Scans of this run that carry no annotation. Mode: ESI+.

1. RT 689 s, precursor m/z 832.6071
mz,intensity
184.0727,9
239.2283,5
262.2519,12
280.2621,27
281.2642,5
313.2739,100
314.2756,26
358.2850,14
360.2266,23
361.2343,5
404.3253,8
422.3270,22
423.3266,11
434.2584,6
654.4874,14
655.4808,8
672.4984,27
673.5100,12

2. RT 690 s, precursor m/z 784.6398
mz,intensity
184.0729,100
339.2715,6
357.2785,83
358.2816,32
359.2832,5

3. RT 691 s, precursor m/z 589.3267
mz,intensity
288.1482,15
299.1391,13
301.1542,100
302.1571,25

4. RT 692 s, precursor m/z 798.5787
mz,intensity
184.0720,33
294.2811,6
312.2920,20
520.5083,8
538.5215,100
539.5232,46
540.5259,10

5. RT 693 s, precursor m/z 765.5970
mz,intensity
184.0744,10
189.1643,4
195.1378,4
221.1514,5
337.2521,8
339.2692,16
355.2645,32
356.2692,9
357.2784,100
358.2846,23
373.2750,14
374.2756,5

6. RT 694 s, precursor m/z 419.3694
mz,intensity
121.0631,6
135.0774,6
137.0593,45
138.0632,6
149.0968,8
150.0661,21
151.0776,6
163.0748,13
175.0744,7
177.0903,100
178.0930,10
191.1050,19
203.1034,5

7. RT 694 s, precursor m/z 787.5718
mz,intensity
184.0727,100
185.0759,5

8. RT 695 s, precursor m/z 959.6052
mz,intensity
137.0506,31
681.3414,100

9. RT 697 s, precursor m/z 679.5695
mz,intensity
312.2895,11
326.3065,7
520.5056,9
521.5155,4
538.4366,6
538.5182,100
539.5248,34
540.5266,11

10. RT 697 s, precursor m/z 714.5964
mz,intensity
149.1376,12
158.0804,12
161.1397,10
163.1467,13
175.1502,15
194.9989,10
201.1624,31
215.1800,31
229.1572,14
243.1761,19
243.2059,13
318.1984,10
321.2545,15
339.2685,31
340.2781,15
357.2803,24
414.3017,100
415.3006,29

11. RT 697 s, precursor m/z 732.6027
mz,intensity
109.1026,11
135.1142,8
158.0818,12
161.1306,10
175.1505,11
184.0751,41
201.1638,22
215.1833,21
229.1964,11
280.2626,17
321.2569,15
339.2675,31
357.2789,66
358.2801,22
414.2997,100
415.3026,27
552.4941,14
570.5009,9

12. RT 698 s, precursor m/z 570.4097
mz,intensity
182.0477,100
183.0537,10
194.0500,42
195.0529,5
196.0656,22
197.0674,4
250.1103,45
251.1111,8
261.2269,4
284.2944,7
311.2916,6
312.3196,10
502.3213,19
503.3226,8
514.3232,21
515.3255,8

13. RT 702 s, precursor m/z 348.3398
mz,intensity
86.0909,26
112.0748,39
124.0844,35
138.0930,100
140.1083,25
153.1163,27
154.1172,43
166.1230,82
236.2027,31
250.2182,29
263.2386,33
264.2289,29
278.2549,24

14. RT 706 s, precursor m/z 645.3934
mz,intensity
282.2789,100
283.2800,17
286.0261,13
288.0259,6
318.0466,15
319.0530,5
346.0816,6
364.0963,10
366.0863,4
488.4761,5
506.5020,4

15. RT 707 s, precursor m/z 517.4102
mz,intensity
124.1248,29
341.1606,29
356.3351,72
370.3400,100
404.3275,30
515.4072,30

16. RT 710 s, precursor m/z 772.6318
mz,intensity
145.0964,10
178.1245,12
184.0739,60
196.1376,9
255.2109,33
256.2134,11
313.2746,22
359.2817,6
362.3075,100
363.3082,18
665.5652,7
694.5717,15
695.6029,6
712.5037,6
712.5826,41
713.5820,23
754.5971,9
755.5992,10

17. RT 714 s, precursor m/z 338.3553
mz,intensity
93.0696,51
95.0844,70
97.0635,49
97.1009,70
100.0745,59
107.0848,100
109.1007,61
111.0795,58
111.1162,51
114.0893,58
121.1002,98
125.0955,54
135.1156,99
149.1321,83
163.1476,37
296.3311,42
303.3036,53
321.3148,45

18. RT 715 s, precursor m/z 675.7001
mz,intensity
95.0849,9
97.0988,6
109.0998,5
111.1148,5
135.1165,10
142.1214,7
149.1335,10
184.0726,31
191.1796,5
195.1743,5
254.2443,5
268.2628,5
282.2786,6
303.3051,18
321.3161,31
322.3180,14
338.3411,100
339.3445,18

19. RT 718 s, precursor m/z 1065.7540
mz,intensity
126.0544,10
168.0638,10
186.0764,19
204.0876,100
205.0860,6
264.2699,83
265.2724,15
282.2835,8
490.4977,7
502.5008,16
503.5003,10
504.5024,5
520.5093,77
521.5125,24
522.5226,9
682.5592,16
1047.6943,8
1048.6931,8

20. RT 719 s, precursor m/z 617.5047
mz,intensity
138.0553,10
149.1317,13
274.9388,13
289.9334,9
332.9438,12
335.2180,99
337.2356,16
339.2526,13
357.2086,10
373.9666,17
393.9701,41
415.9702,11
455.9917,24
475.9978,20
477.9844,41
540.0038,100
558.0183,26
615.4484,16

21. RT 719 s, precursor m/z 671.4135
mz,intensity
286.0271,15
308.2947,100
309.2968,20
318.0539,9
346.0850,4
364.0934,7

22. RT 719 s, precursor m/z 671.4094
mz,intensity
286.0265,14
308.2959,100
309.2989,18
318.0518,16
346.0827,6
364.0970,8

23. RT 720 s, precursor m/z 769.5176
mz,intensity
95.0844,9
121.1001,8
127.0402,8
135.1186,8
142.0830,7
184.0740,77
195.0047,9
255.2144,14
307.2260,11
313.2735,26
362.3061,47
363.3018,12
491.2603,100
492.2696,31
519.2932,56
520.2984,17
712.5891,18
754.5347,7

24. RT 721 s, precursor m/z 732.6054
mz,intensity
158.0795,6
161.1321,5
184.0723,11
201.1634,5
203.1432,5
215.1782,12
225.1616,6
229.1569,6
229.1938,4
243.2100,5
266.1754,4
278.1761,5
321.2579,14
339.2681,30
340.2702,10
414.2998,100
415.3031,26
416.3120,6

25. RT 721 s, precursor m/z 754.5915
mz,intensity
86.0961,32
123.0802,20
138.0185,19
142.9386,18
184.0727,100
185.1333,24
195.0023,34
259.1996,22
323.2501,40
436.2817,29
454.3041,41
472.2785,21
679.5350,29
736.5379,33
737.5411,24
751.4697,20
751.5292,28

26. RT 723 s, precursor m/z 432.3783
mz,intensity
135.0801,7
151.0741,30
152.0820,10
164.0823,35
176.0843,5
177.0877,6
189.0896,15
191.1066,100
192.1102,13
205.1222,9

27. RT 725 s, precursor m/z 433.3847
mz,intensity
135.0789,6
151.0751,51
152.0816,12
164.0835,20
165.0891,5
177.0909,9
189.0894,13
191.1068,100
192.1097,14
205.1225,9

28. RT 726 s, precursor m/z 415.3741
mz,intensity
111.0401,8
121.1042,6
123.0803,12
135.0815,16
149.0979,6
151.0744,100
152.0773,28
159.0765,14
163.1134,10
177.0885,56
178.0942,12
189.0924,11
190.0943,12
191.1078,76
192.1127,6
205.1226,48
219.1368,9
413.3034,8

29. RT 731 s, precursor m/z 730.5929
mz,intensity
141.1250,12
158.0812,11
178.1694,9
184.0728,33
187.1428,11
211.1483,9
215.1817,22
224.1256,11
297.2537,11
299.2591,16
304.1891,13
319.2037,10
321.2588,18
339.2721,24
340.2799,9
414.2430,8
414.2995,100
415.3036,28

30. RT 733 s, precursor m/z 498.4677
mz,intensity
196.2049,22
208.2052,100
209.2114,11
226.2179,11

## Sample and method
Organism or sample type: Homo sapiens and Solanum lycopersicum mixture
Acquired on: maXis
Study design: Benchmark dataset of defined mixtures of four extracts (NIST human serum, two human fecal samples, tomato seedling) at different ratios, run in triplicate. Three chromatographic conditions were run on a qTOF to test ordination methods.
Serum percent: 0
Material: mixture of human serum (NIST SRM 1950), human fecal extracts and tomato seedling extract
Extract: 70/30 methanol/water, SPE Oasis HLB
Data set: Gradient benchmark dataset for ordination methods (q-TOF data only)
